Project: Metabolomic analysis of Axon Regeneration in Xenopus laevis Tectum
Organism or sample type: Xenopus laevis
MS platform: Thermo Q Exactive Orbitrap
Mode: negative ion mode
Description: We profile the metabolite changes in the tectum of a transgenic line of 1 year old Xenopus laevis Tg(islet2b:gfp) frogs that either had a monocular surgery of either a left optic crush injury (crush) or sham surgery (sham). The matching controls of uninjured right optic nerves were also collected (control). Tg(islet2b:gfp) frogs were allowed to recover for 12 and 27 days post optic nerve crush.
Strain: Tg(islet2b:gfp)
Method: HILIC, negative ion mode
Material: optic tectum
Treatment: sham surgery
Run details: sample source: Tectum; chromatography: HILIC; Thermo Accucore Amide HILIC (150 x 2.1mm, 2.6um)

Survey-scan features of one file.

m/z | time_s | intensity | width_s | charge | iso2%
144.991 | 137 | 1.0e4 | 16 | - | -
124.923 | 137 | 9.7e3 | 5 | - | -
254.012 | 137 | 9.6e3 | 15 | - | -
126.921 | 137 | 9.4e3 | 5 | - | -
180.052 | 137 | 8.5e3 | 7 | - | -
381.160 | 137 | 8.4e3 | 8 | 1 | 44
248.040 | 137 | 8.3e3 | 6 | - | -
180.899 | 137 | 7.5e3 | 6 | - | -
158.846 | 137 | 7.4e3 | 6 | - | -
206.012 | 137 | 7.3e3 | 8 | - | -
102.956 | 137 | 6.7e3 | 6 | - | -
80.916 | 137 | 6.5e3 | 14 | - | -
422.231 | 137 | 6.4e3 | 8 | - | -
78.918 | 137 | 6.3e3 | 7 | - | -
245.947 | 137 | 5.9e3 | 9 | - | -
311.169 | 137 | 4.8e3 | 6 | - | -
211.065 | 137 | 3.7e3 | 16 | - | -
231.071 | 137 | 3.0e3 | 7 | - | -
339.200 | 137 | 2.7e3 | 13 | - | -
215.138 | 137 | 2.5e3 | 9 | - | -
121.003 | 137 | 2.5e3 | 7 | - | -
144.923 | 137 | 2.4e3 | 6 | - | -
215.971 | 137 | 2.4e3 | 13 | - | -
253.827 | 137 | 2.3e3 | 16 | - | -
256.822 | 137 | 2.3e3 | 8 | - | -
121.943 | 137 | 2.3e3 | 3 | - | -
170.943 | 137 | 2.3e3 | 8 | - | -
144.894 | 137 | 2.2e3 | 9 | - | -
181.837 | 137 | 2.1e3 | 13 | - | -
237.088 | 137 | 2.1e3 | 5 | - | -
249.942 | 137 | 2.1e3 | 7 | - | -
233.943 | 137 | 1.8e3 | 4 | - | -
297.153 | 137 | 1.6e3 | 9 | - | -
281.126 | 137 | 1.6e3 | 17 | - | -
152.925 | 137 | 1.5e3 | 4 | - | -
87.723 | 137 | 1.3e3 | 5 | - | -
305.964 | 137 | 1.2e3 | 7 | - | -
255.822 | 138 | 3.4e4 | 6 | - | -
164.835 | 138 | 3.2e4 | 6 | - | -
180.972 | 138 | 3.2e4 | 4 | - | -
148.006 | 138 | 3.1e4 | 6 | - | -
190.928 | 138 | 2.0e4 | 6 | - | -
155.873 | 138 | 1.8e4 | 6 | - | -
248.961 | 138 | 1.8e4 | 6 | - | -
186.001 | 138 | 1.6e4 | 6 | - | -
135.970 | 138 | 1.3e4 | 5 | - | -
180.812 | 138 | 1.2e4 | 6 | - | -
138.859 | 138 | 1.1e4 | 4 | - | -
259.816 | 138 | 1.1e4 | 7 | - | -
173.084 | 138 | 1.1e4 | 5 | 1 | -
316.948 | 138 | 8.9e3 | 5 | - | -
277.131 | 138 | 8.3e3 | 14 | - | -
300.097 | 138 | 7.9e3 | 14 | - | -
114.016 | 138 | 7.7e3 | 7 | - | -
196.947 | 138 | 7.6e3 | 5 | - | -
264.935 | 138 | 7.2e3 | 8 | - | -
157.872 | 138 | 7.0e3 | 5 | - | -
138.005 | 138 | 6.7e3 | 12 | - | -
235.926 | 138 | 6.0e3 | 7 | - | -
314.113 | 138 | 5.9e3 | 7 | 1 | -
189.931 | 138 | 5.8e3 | 7 | - | -
325.185 | 138 | 5.6e3 | 9 | - | -
119.946 | 138 | 5.6e3 | 6 | - | -
170.870 | 138 | 5.4e3 | 12 | - | -
197.963 | 138 | 5.3e3 | 5 | - | -
834.509 | 138 | 5.3e3 | 6 | 1 | -
146.938 | 138 | 5.2e3 | 6 | - | -
384.936 | 138 | 5.1e3 | 8 | - | -
231.946 | 138 | 4.9e3 | 6 | - | -
156.056 | 138 | 4.9e3 | 10 | - | -
123.901 | 138 | 4.8e3 | 7 | - | -
190.004 | 138 | 4.0e3 | 7 | - | -
145.949 | 138 | 3.9e3 | 8 | - | -
166.832 | 138 | 3.7e3 | 8 | - | -
222.080 | 138 | 3.6e3 | 9 | - | -
172.020 | 138 | 3.3e3 | 13 | - | -
192.928 | 138 | 3.3e3 | 7 | - | -
163.846 | 138 | 3.1e3 | 5 | - | -
332.922 | 138 | 2.8e3 | 13 | - | -
182.896 | 138 | 2.7e3 | 7 | - | -
118.930 | 138 | 2.7e3 | 10 | - | -
130.957 | 138 | 2.6e3 | 5 | - | -
179.841 | 138 | 2.6e3 | 9 | - | -
400.910 | 138 | 2.5e3 | 5 | - | -
224.803 | 138 | 2.4e3 | 5 | - | -
115.003 | 138 | 2.4e3 | 14 | - | -
452.923 | 138 | 2.4e3 | 12 | - | -
116.927 | 138 | 2.3e3 | 5 | - | -
772.529 | 138 | 2.3e3 | 6 | - | -
201.821 | 138 | 2.1e3 | 7 | - | -
87.728 | 138 | 2.1e3 | 7 | - | -
219.855 | 138 | 2.1e3 | 5 | - | -
211.831 | 138 | 2.0e3 | 4 | - | -
167.931 | 138 | 2.0e3 | 8 | - | -
232.932 | 138 | 1.7e3 | 4 | - | -
318.087 | 138 | 1.6e3 | 15 | - | -
181.899 | 138 | 1.6e3 | 9 | - | -
836.525 | 138 | 1.6e3 | 5 | - | -
299.772 | 138 | 1.6e3 | 4 | - | -
261.813 | 138 | 1.3e3 | 15 | - | -
213.973 | 138 | 1.1e3 | 6 | - | -
221.800 | 139 | 3.4e3 | 7 | - | -
225.897 | 139 | 2.0e3 | 14 | - | -
87.732 | 139 | 1.5e3 | 10 | - | -
91.876 | 139 | 1.2e3 | 6 | - | -
125.899 | 140 | 2.3e3 | 12 | - | -
87.731 | 140 | 2.2e3 | 44 | - | -
117.020 | 140 | 1.8e3 | 19 | - | -
164.899 | 140 | 1.5e3 | 6 | - | -
267.748 | 141 | 1.2e3 | 12 | - | -
789.554 | 142 | 1.6e3 | 12 | - | -
162.838 | 143 | 2.3e4 | 3 | - | -
353.076 | 144 | 2.1e3 | 22 | - | -
248.973 | 144 | 1.2e3 | 28 | - | -
107.993 | 145 | 2.9e4 | 10 | - | -
135.030 | 146 | 7.8e3 | 4 | - | -
84.989 | 146 | 6.6e3 | 12 | - | -
134.046 | 148 | 2.1e4 | 7 | - | -
186.103 | 148 | 1.7e4 | 7 | - | -
68.994 | 148 | 1.7e4 | 10 | - | -
173.084 | 148 | 9.7e3 | 4 | - | -
128.959 | 148 | 9.5e3 | 5 | - | -
789.569 | 148 | 2.0e3 | 7 | - | -
130.992 | 149 | 1.7e3 | 35 | - | -
105.018 | 150 | 3.5e3 | 10 | - | -
789.528 | 150 | 1.2e3 | 4 | - | -
87.725 | 150 | 1.2e3 | 6 | - | -
135.030 | 153 | 2.0e4 | 8 | - | -
239.762 | 155 | 1.9e3 | 9 | - | -
118.991 | 155 | 1.2e3 | 20 | - | -
180.972 | 156 | 3.3e4 | 4 | - | -
137.008 | 156 | 2.9e4 | 5 | - | -
129.975 | 156 | 2.3e4 | 4 | - | -
187.860 | 156 | 2.1e4 | 4 | - | -
181.036 | 156 | 1.9e4 | 5 | - | -
186.001 | 156 | 1.5e4 | 5 | - | -
105.018 | 156 | 1.4e4 | 5 | - | -
135.970 | 156 | 1.1e4 | 6 | - | -
146.965 | 156 | 1.1e4 | 6 | - | -
102.956 | 156 | 9.2e3 | 5 | - | -
173.084 | 156 | 8.7e3 | 8 | - | -
311.169 | 156 | 6.7e3 | 4 | - | -
172.082 | 156 | 6.4e3 | 10 | - | -
135.004 | 156 | 5.8e3 | 6 | - | -
90.994 | 156 | 5.2e3 | 9 | - | -
114.016 | 156 | 5.0e3 | 9 | - | -
124.923 | 156 | 4.8e3 | 8 | - | -
126.921 | 156 | 4.5e3 | 6 | - | -
88.003 | 156 | 4.2e3 | 8 | - | -
98.948 | 156 | 2.5e3 | 17 | - | -
91.010 | 156 | 2.5e3 | 15 | - | -
219.090 | 156 | 2.4e3 | 14 | - | -
400.910 | 156 | 2.2e3 | 9 | - | -
791.543 | 156 | 1.9e3 | 9 | - | -
181.837 | 156 | 1.8e3 | 9 | - | -
175.981 | 156 | 1.6e3 | 30 | - | -
180.899 | 157 | 5.4e3 | 6 | - | -
164.899 | 157 | 2.5e3 | 23 | - | -
156.056 | 158 | 3.5e3 | 7 | - | -
87.734 | 158 | 2.1e3 | 7 | - | -
197.803 | 159 | 4.4e3 | 7 | - | -
257.819 | 160 | 3.2e4 | 9 | - | -
255.822 | 160 | 3.2e4 | 9 | - | -
164.835 | 160 | 2.9e4 | 9 | - | -
171.007 | 160 | 2.8e4 | 5 | - | -
219.097 | 160 | 2.4e4 | 8 | - | -
190.928 | 160 | 2.3e4 | 9 | - | -
248.961 | 160 | 2.0e4 | 8 | - | -
135.970 | 160 | 1.6e4 | 7 | - | -
136.861 | 160 | 1.5e4 | 5 | - | -
196.811 | 160 | 1.5e4 | 16 | - | -
173.084 | 160 | 1.4e4 | 7 | - | -
231.932 | 160 | 1.4e4 | 9 | - | -
257.053 | 160 | 1.2e4 | 5 | - | -
259.816 | 160 | 1.1e4 | 12 | - | -
164.004 | 160 | 1.1e4 | 8 | - | -
144.991 | 160 | 9.7e3 | 19 | - | -
218.103 | 160 | 9.6e3 | 9 | - | -
196.947 | 160 | 8.6e3 | 6 | - | -
316.948 | 160 | 8.2e3 | 9 | - | -
245.947 | 160 | 8.1e3 | 6 | - | -
232.109 | 160 | 7.6e3 | 8 | - | -
173.004 | 160 | 7.5e3 | 5 | - | -
102.956 | 160 | 7.4e3 | 5 | - | -
160.843 | 160 | 6.7e3 | 6 | - | -
118.013 | 160 | 6.6e3 | 16 | - | -
198.026 | 160 | 6.6e3 | 5 | - | -
138.859 | 160 | 6.4e3 | 9 | - | -
264.935 | 160 | 6.0e3 | 10 | - | -
189.931 | 160 | 5.8e3 | 5 | - | -
277.131 | 160 | 5.2e3 | 12 | - | -
281.099 | 160 | 5.2e3 | 5 | - | -
155.970 | 160 | 4.3e3 | 17 | - | -
161.841 | 160 | 4.1e3 | 4 | - | -
339.200 | 160 | 4.0e3 | 12 | - | -
197.963 | 160 | 3.8e3 | 10 | - | -
195.816 | 160 | 3.7e3 | 19 | - | -
130.956 | 160 | 3.5e3 | 22 | - | -
270.065 | 160 | 3.4e3 | 31 | - | -
238.932 | 160 | 3.4e3 | 5 | - | -
